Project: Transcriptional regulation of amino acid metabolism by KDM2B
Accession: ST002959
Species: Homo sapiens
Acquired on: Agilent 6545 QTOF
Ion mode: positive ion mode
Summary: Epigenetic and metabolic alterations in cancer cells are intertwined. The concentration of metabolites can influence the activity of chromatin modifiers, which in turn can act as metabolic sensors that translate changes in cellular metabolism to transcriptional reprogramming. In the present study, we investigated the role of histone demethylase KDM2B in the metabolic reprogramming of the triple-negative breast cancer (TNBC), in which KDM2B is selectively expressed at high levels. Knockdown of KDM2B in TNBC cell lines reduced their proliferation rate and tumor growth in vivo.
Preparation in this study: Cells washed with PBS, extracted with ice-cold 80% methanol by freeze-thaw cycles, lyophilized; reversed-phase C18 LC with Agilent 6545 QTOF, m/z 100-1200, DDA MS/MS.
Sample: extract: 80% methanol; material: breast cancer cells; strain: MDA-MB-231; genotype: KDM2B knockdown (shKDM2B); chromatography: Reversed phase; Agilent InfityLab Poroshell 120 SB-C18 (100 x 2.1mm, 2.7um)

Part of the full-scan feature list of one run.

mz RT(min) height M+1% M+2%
169.0855 6.77 4.3e5 - -
291.1623 6.77 1.5e5 - -
318.1906 6.78 1.4e6 - -
1121.6096 6.81 1.5e5 - -
111.0806 6.82 4.0e5 - -
682.3295 6.82 3.5e5 72 -
1121.8072 6.82 1.9e5 - -
220.1174 6.83 1.1e6 9 -
188.1278 6.83 3.1e5 - -
216.1590 6.83 2.3e5 - -
153.0907 6.84 2.7e5 - -
529.2959 6.84 1.9e5 22 -
194.1172 6.86 4.6e5 - -
320.2057 6.86 2.5e5 21 -
1122.2091 6.86 1.9e5 - -
304.1745 6.87 5.4e5 - -
332.2062 6.87 4.0e5 - -
307.1318 6.87 2.3e5 24 -
336.1914 6.88 1.7e5 18 -
290.1590 6.90 1.2e6 - -
327.2007 6.90 5.2e5 - -
358.2060 6.90 3.1e5 17 -
319.1934 6.90 2.4e5 - -
457.1120 6.91 7.4e5 20 3
372.2587 6.91 2.7e5 - -
280.1750 6.96 1.5e5 - -
202.0857 6.97 4.5e5 - -
243.1333 6.97 3.6e5 - -
194.1749 6.99 1.3e6 9 -
166.1434 6.99 7.9e5 - -
131.1065 6.99 3.5e5 - -
248.1484 6.99 3.4e5 - -
229.1068 6.99 1.6e5 - -
799.6628 7.00 5.2e5 54 -
639.9333 7.00 5.0e5 - -
276.1796 7.00 3.8e5 - -
799.4109 7.00 3.1e5 138 -
640.3329 7.00 3.0e5 - -
639.7307 7.00 2.5e5 21 -
533.6123 7.00 1.9e5 - -
533.4456 7.00 1.6e5 71 -
640.1331 7.01 3.8e5 - -
95.0859 7.02 6.9e5 - -
262.1644 7.02 6.3e5 - -
738.6476 7.02 1.6e5 51 -
738.8959 7.02 1.5e5 - -
450.7597 7.03 2.4e5 41 -
381.2043 7.03 1.8e5 38 -
114.0914 7.06 3.8e5 - -
232.1538 7.06 3.3e5 14 -
180.0803 7.06 3.0e5 - -
194.1172 7.07 4.4e5 - -
423.2522 7.09 2.4e5 44 -
353.6804 7.09 2.4e5 42 -
192.1014 7.12 9.1e5 13 -
190.0893 7.12 2.5e5 - -
178.0857 7.14 3.2e5 - -
149.1171 7.15 1.2e6 - -
766.8538 7.15 5.6e5 65 -
166.1434 7.15 3.7e5 - -
765.8474 7.15 2.2e5 58 -
200.2006 7.15 1.6e5 - -
131.1065 7.15 1.5e5 - -
774.8514 7.15 1.5e5 81 -
302.2068 7.16 5.3e5 15 -
350.0836 7.16 3.0e5 15 -
908.0712 7.18 1.7e5 - -
301.1866 7.19 5.5e5 32 -
364.1876 7.19 2.1e5 21 -
721.3553 7.19 1.6e5 69 -
380.1843 7.20 2.4e5 15 -
307.1317 7.21 5.8e5 16 6
114.0662 7.21 3.4e5 - -
457.2648 7.22 8.1e5 25 -
306.1907 7.22 6.4e5 - -
210.1343 7.22 4.1e5 - -
145.1221 7.22 2.9e5 - -
643.6928 7.22 2.6e5 113 -
483.2717 7.22 2.6e5 - -
483.0218 7.22 2.3e5 71 -
138.0910 7.22 2.1e5 - -
278.1589 7.24 3.2e5 - -
86.0969 7.24 2.6e5 - -
240.0861 7.25 2.2e5 - -
175.9847 7.26 6.9e5 - -
136.0755 7.26 4.0e5 - -
194.0070 7.26 3.3e5 - -
459.2540 7.26 2.4e5 31 -
143.1064 7.26 2.0e5 - -
257.1136 7.27 3.5e5 - -
254.1020 7.28 4.3e5 - -
243.1334 7.31 6.7e5 - -
587.2344 7.33 3.7e5 30 -
114.0662 7.35 3.2e5 - -
240.1223 7.35 1.7e5 - -
341.1162 7.37 1.8e5 - -
307.1318 7.40 5.3e5 16 -
279.1694 7.43 3.6e5 23 -
402.2326 7.43 3.4e5 18 -
325.0841 7.43 1.6e5 - -
314.7099 7.44 1.1e6 25 -
371.2271 7.44 5.8e5 22 -
416.2841 7.44 3.2e5 22 -
432.2605 7.44 1.9e5 - -
344.7150 7.45 1.7e5 - -
193.1430 7.46 1.7e5 - -
348.2011 7.49 5.3e5 17 -
685.7110 7.49 3.9e5 90 -
166.0860 7.49 2.3e5 - -
376.2326 7.50 6.4e5 - -
377.1444 7.50 5.0e5 16 -
136.0616 7.50 3.4e5 - -
91.0393 7.50 3.3e5 - -
201.1468 7.50 2.1e5 20 -
320.5905 7.52 2.6e5 25 -
256.0355 7.53 2.0e5 - -
130.1588 7.53 1.7e5 - -
924.8753 7.55 7.1e5 - -
272.1485 7.55 3.2e5 15 -
300.1802 7.55 2.7e5 - -
101.0599 7.55 2.4e5 - -
982.8990 7.55 2.0e5 - -
316.1751 7.55 2.0e5 - -
1155.3407 7.55 1.8e5 142 -
578.4266 7.55 1.7e5 - -
578.5511 7.55 1.6e5 - -
144.0652 7.55 1.5e5 - -
924.6762 7.56 8.4e5 12 -
924.4754 7.56 6.0e5 24 -
770.7336 7.56 5.8e5 - -
925.0770 7.56 4.7e5 - -
770.5667 7.56 4.0e5 119 -
660.7722 7.56 3.8e5 - -
660.9148 7.56 3.2e5 - -
771.0654 7.56 3.0e5 - -
928.0781 7.56 2.7e5 - -
924.2751 7.56 2.6e5 87 -
660.6275 7.56 2.6e5 - -
927.8775 7.56 2.5e5 - -
661.0583 7.56 2.5e5 - -
719.8858 7.56 2.4e5 88 -
770.3982 7.56 2.3e5 39 -
1155.5919 7.56 2.3e5 96 -
578.3010 7.56 1.9e5 - -
927.6755 7.56 1.9e5 38 -
928.2795 7.56 1.9e5 - -
661.2025 7.56 1.8e5 - -
578.1757 7.56 1.8e5 38 -
982.4984 7.56 1.6e5 41 -
149.1171 7.57 7.8e5 - -
679.2084 7.58 1.5e6 - -
950.8883 7.58 1.3e6 - -
949.8878 7.58 1.1e6 - -
678.9231 7.58 1.0e6 - -
679.3512 7.58 9.8e5 - -
594.3083 7.58 8.8e5 - -
791.7424 7.58 8.6e5 53 -
1187.6112 7.58 7.8e5 16 -
1187.3613 7.58 7.2e5 107 -
594.1843 7.58 6.6e5 49 -
594.4342 7.58 6.1e5 - -
678.7807 7.58 6.0e5 19 -
679.4944 7.58 5.5e5 - -
594.5591 7.58 5.1e5 - -
1188.1091 7.58 4.8e5 - -
679.6394 7.58 3.3e5 - -
1187.1100 7.58 2.8e5 - -
594.0578 7.58 2.7e5 - -
341.1160 7.58 2.6e5 - -
953.8908 7.59 7.8e5 - -
592.7828 7.59 3.5e5 53 -
596.5582 7.59 2.4e5 - -
681.7820 7.59 2.1e5 - -
404.2202 7.59 2.1e5 39 -
954.2919 7.61 2.8e5 - -
244.1540 7.62 2.2e5 - -
292.1384 7.62 2.0e5 - -
437.2389 7.62 1.6e5 - -
795.4111 7.62 1.5e5 - -
279.1701 7.65 6.8e5 18 -
261.0356 7.65 4.7e5 - -
985.7028 7.65 2.0e5 - -
953.6916 7.66 1.4e6 - -
680.9242 7.66 1.4e6 - -
681.3541 7.66 1.1e6 - -
596.1852 7.66 1.0e6 - -
952.6917 7.66 1.0e6 - -
353.1160 7.66 8.7e5 18 -
596.0608 7.66 8.2e5 - -
596.3099 7.66 7.7e5 - -
681.4968 7.66 7.2e5 - -
595.9350 7.66 6.8e5 50 -
1191.1143 7.66 6.5e5 - -
680.7808 7.66 6.0e5 - -
288.1798 7.66 5.0e5 15 -
1190.8621 7.66 5.0e5 136 -
1191.6123 7.66 4.5e5 - -
681.6391 7.66 4.4e5 - -
782.8645 7.66 3.6e5 60 -
1190.6105 7.66 2.7e5 - -
